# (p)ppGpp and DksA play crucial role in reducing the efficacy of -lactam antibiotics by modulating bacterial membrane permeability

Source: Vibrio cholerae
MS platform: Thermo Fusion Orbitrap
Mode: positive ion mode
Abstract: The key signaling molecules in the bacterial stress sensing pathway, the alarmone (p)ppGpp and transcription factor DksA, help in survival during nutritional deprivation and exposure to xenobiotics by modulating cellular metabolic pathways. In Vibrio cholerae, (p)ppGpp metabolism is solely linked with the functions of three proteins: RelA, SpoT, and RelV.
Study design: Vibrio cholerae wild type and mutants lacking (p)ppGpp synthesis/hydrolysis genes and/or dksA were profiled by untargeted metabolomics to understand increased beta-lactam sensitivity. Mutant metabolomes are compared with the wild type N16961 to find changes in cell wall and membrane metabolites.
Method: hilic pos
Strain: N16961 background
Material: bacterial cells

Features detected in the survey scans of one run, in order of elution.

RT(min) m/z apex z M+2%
11.20 376.788 7.4e3 - -
11.23 306.787 5.5e3 - -
11.26 276.252 2.6e4 - -
11.26 424.697 1.1e4 - -
11.29 195.123 1.0e4 - -
11.29 474.603 7.0e3 - -
11.29 185.117 6.3e3 - -
11.29 84.045 5.6e3 - -
11.32 572.677 6.6e3 - -
11.32 684.565 5.9e3 - -
11.32 611.185 5.6e3 - -
11.35 308.772 1.0e4 - -
11.35 371.101 6.6e3 - -
11.35 588.652 5.5e3 - -
11.38 89.107 3.4e4 - -
11.38 352.762 8.1e3 - -
11.41 315.253 6.9e3 - -
11.47 290.277 7.3e3 - -
11.50 270.829 8.9e3 - -
11.50 536.603 5.8e3 - -
11.59 323.299 7.7e3 - -
11.64 360.978 7.4e3 - -
11.64 372.319 5.8e3 - -
11.64 306.264 5.7e3 - -
11.64 421.322 5.6e3 - -
11.67 204.226 1.2e4 - -
11.67 289.237 8.4e3 - -
11.67 310.820 5.7e3 - -
11.67 141.066 5.6e3 - -
11.73 173.092 6.4e3 - -
11.73 457.272 5.9e3 - -
11.76 195.123 1.2e4 - -
11.76 170.129 6.0e3 - -
11.76 145.097 5.7e3 - -
11.82 270.885 9.2e3 - -
11.82 584.609 6.6e3 - -
11.82 414.618 6.3e3 - -
11.82 450.616 6.3e3 - -
11.91 326.851 6.2e3 - -
11.91 111.092 5.5e3 - -
11.94 450.721 8.0e3 - -
11.97 268.831 1.2e4 - -
11.97 508.679 5.7e3 - -
11.97 252.919 5.6e3 - -
12.00 610.633 6.3e3 - -
12.00 684.203 5.8e3 - -
12.09 570.680 7.0e3 - -
12.15 276.832 1.0e4 - -
12.15 84.081 6.0e3 - -
12.27 195.123 1.0e4 - -
12.27 382.705 6.5e3 - -
12.30 219.174 5.5e3 - -
12.32 129.139 5.7e3 - -
12.35 185.117 6.1e3 - -
12.35 312.808 5.5e3 - -
12.38 416.215 6.9e3 - -
12.38 252.919 5.9e3 - -
12.41 234.840 6.3e3 - -
12.44 175.133 1.5e4 - -
12.44 398.644 6.0e3 - -
12.50 98.060 5.9e3 - -
12.50 181.122 5.7e3 - -
12.53 195.123 1.2e4 - -
12.59 536.603 6.1e3 - -
12.59 138.920 5.8e3 - -
12.62 70.065 6.0e3 - -
12.62 334.865 5.7e3 - -
12.62 355.012 5.5e3 - -
12.65 122.060 6.0e3 - -
12.65 95.061 5.8e3 - -
12.68 263.249 7.4e3 - -
12.71 195.123 1.1e4 - -
12.74 434.747 6.1e3 - -
12.80 111.081 6.0e3 - -
12.83 284.779 6.4e3 - -
12.86 203.223 6.9e4 - -
12.86 277.265 2.3e4 - -
12.86 115.050 6.6e3 - -
12.86 520.629 5.7e3 - -
12.89 181.028 6.2e4 - -
12.92 473.265 1.2e4 - -
12.92 209.154 5.7e3 - -
12.92 239.149 5.5e3 - -
12.98 263.249 1.1e4 - -
12.98 414.618 6.1e3 - -
12.98 457.272 5.6e3 - -
12.98 138.920 5.5e3 - -
13.06 74.097 5.7e4 - -
13.06 390.718 6.1e3 - -
13.09 276.253 8.6e3 - -
13.09 199.192 7.0e3 - -
13.09 684.566 5.9e3 - -
13.15 394.347 5.8e3 - -
13.15 236.831 5.6e3 - -
13.18 86.097 6.3e3 - -
13.27 115.088 7.0e3 - -
13.27 390.660 6.5e3 - -
13.27 286.803 5.7e3 - -
13.30 203.081 3.5e4 - -
13.30 474.603 5.6e3 - -
